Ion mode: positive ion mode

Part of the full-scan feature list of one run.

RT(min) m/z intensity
2.68 368.698 4.0e3
2.68 667.597 3.2e3
2.68 509.234 3.0e3
2.68 368.211 2.7e3
2.68 699.350 1.2e4
2.68 699.103 8.9e3
2.68 931.794 2.8e3
2.69 215.125 9.9e3
2.69 627.292 9.3e3
2.69 377.146 4.8e3
2.69 387.156 3.8e3
2.69 624.286 3.6e3
2.69 336.193 3.6e3
2.69 145.006 2.7e3
2.69 414.742 2.7e3
2.69 605.310 1.9e4
2.69 272.186 1.7e4
2.69 543.616 1.5e4
2.69 215.128 1.0e4
2.69 616.300 7.5e3
2.69 577.349 4.1e3
2.69 556.265 3.7e3
2.69 814.917 3.4e3
2.70 220.063 1.2e4
2.70 328.158 9.0e3
2.70 450.501 5.9e3
2.70 450.247 4.8e3
2.70 417.451 3.4e3
2.70 399.126 3.2e3
2.70 830.594 1.3e4
2.70 147.092 1.1e4
2.70 830.196 1.1e4
2.70 246.170 7.3e3
2.70 830.997 6.3e3
2.70 441.237 5.8e3
2.70 905.221 5.2e3
2.70 829.999 4.8e3
2.70 174.057 4.6e3
2.70 904.624 3.8e3
2.70 688.535 3.4e3
2.70 837.983 3.1e3
2.70 990.978 2.8e3
2.71 766.362 1.9e4
2.71 766.764 1.8e4
2.71 787.369 1.6e4
2.71 957.949 1.6e4
2.71 830.396 1.6e4
2.71 830.601 1.4e4
2.71 793.378 1.3e4
2.71 957.697 1.2e4
2.71 830.798 9.5e3
2.71 787.118 9.5e3
2.71 793.181 8.5e3
2.71 630.100 7.6e3
2.71 991.472 7.6e3
2.71 958.441 7.0e3
2.71 767.162 6.8e3
2.71 793.782 6.7e3
2.71 630.300 6.7e3
2.71 953.953 6.3e3
2.71 904.820 6.3e3
2.71 967.433 6.1e3
2.71 991.225 5.7e3
2.71 905.019 5.4e3
2.71 915.449 5.0e3
2.71 792.983 4.9e3
2.71 629.898 4.9e3
2.71 953.703 4.8e3
2.71 763.568 4.7e3
2.71 688.336 4.4e3
2.71 763.166 4.4e3
2.71 796.855 4.3e3
2.71 873.427 4.1e3
2.71 393.759 4.1e3
2.71 963.442 4.1e3
2.71 330.200 4.1e3
2.71 774.348 3.9e3
2.71 638.803 3.8e3
2.71 967.930 3.4e3
2.71 541.285 3.4e3
2.71 774.548 3.4e3
2.71 905.423 3.1e3
2.71 688.139 3.1e3
2.71 763.765 3.0e3
2.71 770.954 3.0e3
2.71 963.194 2.9e3
2.71 796.599 2.6e3
2.71 766.961 1.2e4
2.71 793.581 9.5e3
2.71 958.452 8.5e3
2.71 766.162 7.3e3
2.71 763.363 5.6e3
2.71 441.231 5.5e3
2.71 506.624 4.9e3
2.71 774.150 4.8e3
2.71 793.981 4.5e3
2.71 638.970 4.5e3
2.71 991.968 4.0e3
2.71 773.950 4.0e3
2.71 967.179 4.0e3
2.71 915.198 3.9e3
2.71 873.173 3.4e3
2.71 630.502 3.3e3
2.71 860.165 2.7e3
2.72 640.824 1.0e4
2.72 755.366 4.6e3
2.72 493.785 4.3e3
2.72 755.566 4.2e3
2.72 789.975 3.6e3
2.72 789.775 3.6e3
2.72 755.771 2.9e3
2.72 790.177 2.7e3
2.72 749.372 1.8e4
2.72 640.324 1.5e4
2.72 749.122 1.1e4
2.72 583.702 9.3e3
2.72 662.305 6.7e3
2.72 583.904 6.4e3
2.72 651.316 5.5e3
2.72 583.499 5.1e3
2.72 486.421 4.7e3
2.72 755.574 4.3e3
2.72 584.102 4.1e3
2.72 729.370 4.0e3
2.72 729.620 2.9e3
2.72 998.488 2.7e3
2.73 516.307 9.1e3
2.73 486.589 7.1e3
2.73 511.759 4.5e3
2.73 573.305 4.4e3
2.73 511.507 4.1e3
2.73 927.336 3.8e3
2.73 919.947 3.3e3
2.73 535.281 2.8e3
2.73 736.160 5.4e3
2.73 735.963 4.1e3
2.73 320.724 3.4e3
2.73 736.563 2.9e3
2.73 504.913 2.7e3
2.73 403.209 2.7e3
2.74 491.932 1.4e4
2.74 737.391 6.9e3
2.74 622.801 4.6e3
2.74 736.366 4.0e3
2.74 504.582 3.8e3
2.74 578.805 3.7e3
2.74 506.270 3.9e3
2.74 220.023 3.1e3
2.74 145.001 2.9e3
2.75 637.312 1.7e4
2.75 478.987 8.7e3
2.75 487.727 4.7e3
2.75 400.583 4.6e3
2.75 413.884 3.6e3
2.75 649.958 3.4e3
2.75 538.784 1.7e4
2.75 437.236 1.6e4
2.75 538.533 1.5e4
2.75 415.254 5.7e3
2.75 431.230 5.7e3
2.75 717.699 4.3e3
2.75 431.427 3.6e3
2.75 378.166 3.0e3
2.75 548.266 2.9e3
2.76 239.969 9.3e3
2.76 300.199 7.6e3
2.76 360.237 5.1e3
2.76 431.027 4.1e3
2.76 718.033 3.9e3
2.76 360.232 5.0e3
2.76 526.066 4.6e3
2.76 263.138 3.2e3
2.76 526.269 3.1e3
2.76 688.771 3.0e3
2.76 656.834 3.0e3
2.76 731.342 2.8e3
2.76 623.299 2.7e3
2.76 343.539 2.7e3
2.77 343.130 1.8e4
2.77 525.867 4.9e3
2.77 657.080 3.9e3
2.77 724.013 3.7e3
2.77 525.661 3.5e3
2.77 580.338 2.9e3
2.77 580.087 2.8e3
2.78 615.559 7.6e3
2.78 507.935 4.7e3
2.78 583.307 4.3e3
2.78 456.238 3.1e3
2.78 381.204 2.7e3
2.78 492.649 1.0e4
2.78 397.229 8.3e3
2.78 492.851 8.0e3
2.78 492.450 7.6e3
2.78 231.910 5.2e3
2.78 493.049 4.3e3
2.78 449.843 3.3e3
2.78 356.683 2.7e3
2.79 442.925 1.4e4
2.79 248.223 1.3e4
2.79 663.882 8.1e3
2.79 911.945 4.4e3
2.79 562.053 3.8e3
2.79 455.575 3.2e3
2.79 236.995 3.0e3
2.79 561.802 3.0e3
2.79 882.568 2.9e3
2.80 481.748 5.4e3
2.80 481.495 5.3e3
2.80 447.599 3.0e3
2.81 462.257 9.4e3
2.81 472.772 2.9e3
2.82 695.039 8.4e3
2.82 578.306 5.0e3
2.82 256.954 2.9e3
2.83 476.305 1.8e4
2.83 459.279 3.0e3
2.84 481.260 1.0e4
2.84 787.475 3.4e3
2.84 394.237 2.7e3
2.84 239.966 9.2e3
2.85 539.786 9.2e3
2.85 645.314 6.3e3
2.85 787.465 3.0e3
2.86 538.280 7.2e3
2.86 282.907 3.7e3
2.86 730.077 3.3e3
2.86 593.265 3.0e3
2.87 594.614 1.9e4
2.87 578.252 8.0e3
2.87 538.527 7.8e3
2.87 433.941 7.2e3
2.87 847.898 7.0e3
2.87 434.193 6.4e3
2.87 455.699 3.6e3
2.87 717.371 3.1e3
2.87 554.264 2.9e3
2.87 590.302 2.8e3
2.87 393.953 4.8e3
2.87 552.785 4.0e3
2.87 607.262 3.7e3
2.87 416.230 3.2e3
2.88 785.398 5.0e3
2.88 360.188 4.3e3
2.88 785.889 4.2e3
2.88 501.603 3.7e3
2.88 474.909 3.4e3
2.88 402.688 3.3e3
2.89 516.314 6.8e3
2.89 402.939 3.7e3
2.89 536.913 3.1e3
2.89 637.865 5.3e3
2.89 274.965 3.6e3
2.89 659.847 3.4e3
2.90 637.871 5.7e3
2.90 694.345 3.9e3
2.90 648.850 2.7e3
2.90 681.381 8.2e3
2.90 703.365 3.5e3
2.90 692.370 2.7e3
2.91 520.332 1.2e4
2.91 462.744 7.6e3
2.91 525.284 6.8e3
2.91 445.006 3.0e3
2.92 272.933 8.5e3
2.92 591.788 3.7e3
2.92 145.001 2.8e3
2.92 785.165 2.6e3
2.93 572.813 8.1e3
2.93 583.801 3.8e3
2.93 394.860 3.2e3
2.93 627.674 2.7e3
2.93 241.999 2.6e3
2.93 471.259 4.5e3
2.93 471.010 4.4e3
2.93 415.736 3.3e3
2.93 389.199 2.9e3
2.94 564.319 2.0e4
2.94 506.760 4.2e3
2.94 604.313 3.9e3
2.94 532.620 3.1e3
2.94 506.507 4.1e3
2.94 565.329 3.7e3
2.95 400.241 6.8e3
2.95 665.343 2.7e3
2.95 448.212 4.1e3
2.95 412.877 4.0e3
2.95 610.845 3.3e3
2.96 571.331 4.9e3
2.96 618.819 2.8e3
2.97 282.903 3.4e3
2.97 564.358 8.0e3
2.97 569.312 4.4e3
2.97 607.353 2.9e3
2.98 606.843 4.6e3
2.98 276.126 4.0e3
2.98 145.003 2.8e3
2.99 612.332 7.7e3
2.99 441.295 3.7e3
3.00 459.230 3.2e3
3.00 436.753 5.0e3
3.01 265.223 8.2e3
3.01 616.662 4.9e3
3.01 783.358 3.0e3
3.02 318.879 1.1e4
3.02 101.951 8.4e3
3.02 231.908 8.0e3
3.02 280.098 7.6e3
3.02 88.023 7.4e3
3.02 556.325 6.7e3
3.02 508.027 6.2e3
3.02 266.214 3.5e3
3.02 677.031 2.9e3
3.02 218.974 2.9e3
3.02 563.537 2.8e3
3.02 256.954 2.8e3
3.03 507.776 5.4e3
3.03 652.026 6.1e3
3.03 608.385 4.8e3
3.03 802.821 2.8e3
3.04 535.555 9.8e3
3.04 522.906 3.0e3
3.04 536.234 7.1e3
3.05 536.743 3.4e3
3.05 646.844 5.4e3
3.05 527.763 3.2e3
3.06 457.261 4.2e3
3.06 770.731 4.1e3
3.06 520.267 3.9e3
3.06 457.007 3.0e3
3.06 539.787 5.1e3
3.06 719.378 3.2e3
3.06 719.723 3.2e3
3.07 540.039 7.3e3
3.07 539.792 6.2e3
3.07 725.041 2.9e3
3.08 502.774 4.1e3
3.08 491.941 3.3e3
3.08 481.229 3.0e3
3.08 236.073 2.8e3
3.08 491.731 4.6e3
3.08 817.935 3.2e3
3.08 274.968 3.1e3
3.08 725.049 3.0e3
3.08 558.273 2.8e3
3.09 569.638 6.8e3
3.09 834.977 7.5e3
3.09 427.734 5.0e3
3.09 427.482 4.8e3
3.09 652.406 3.3e3
3.10 282.907 4.1e3
3.10 326.067 2.8e3
3.11 539.298 4.9e3
3.11 539.630 4.4e3
3.11 442.759 2.7e3
3.11 745.316 5.1e3
3.11 509.859 3.5e3
3.11 484.563 3.0e3
3.11 491.884 2.6e3
3.12 497.211 1.5e4
3.12 552.306 3.2e3
3.12 737.324 3.1e3
3.12 734.387 3.1e3
3.12 147.035 2.6e3
3.12 422.552 1.3e4
3.12 470.762 7.6e3
3.12 535.804 4.3e3
3.12 451.220 3.4e3
3.12 536.314 2.9e3
3.13 633.323 1.0e4
3.13 585.842 8.5e3
3.13 435.200 4.3e3
3.13 714.400 3.5e3
3.13 913.425 5.0e3
3.13 536.054 4.4e3
3.13 167.549 3.3e3
3.13 913.231 3.1e3
3.14 913.627 4.1e3
3.14 301.074 2.6e3
3.15 273.166 1.5e4
3.15 752.641 2.8e3
3.15 229.142 9.3e3
3.15 217.107 6.0e3
3.15 713.687 3.2e3
3.16 239.088 1.7e4
3.16 260.185 1.1e4
3.16 229.139 9.3e3
3.16 502.322 3.3e3
3.16 520.772 3.1e3
3.16 173.080 2.8e3
3.16 562.303 2.8e3
3.16 572.832 4.9e3
3.16 521.020 3.8e3
3.17 358.714 1.5e4
3.17 377.686 5.1e3
3.17 460.253 2.8e3
3.17 204.105 3.1e3
3.18 241.105 8.2e3
3.18 236.999 3.2e3
3.18 464.286 2.9e3
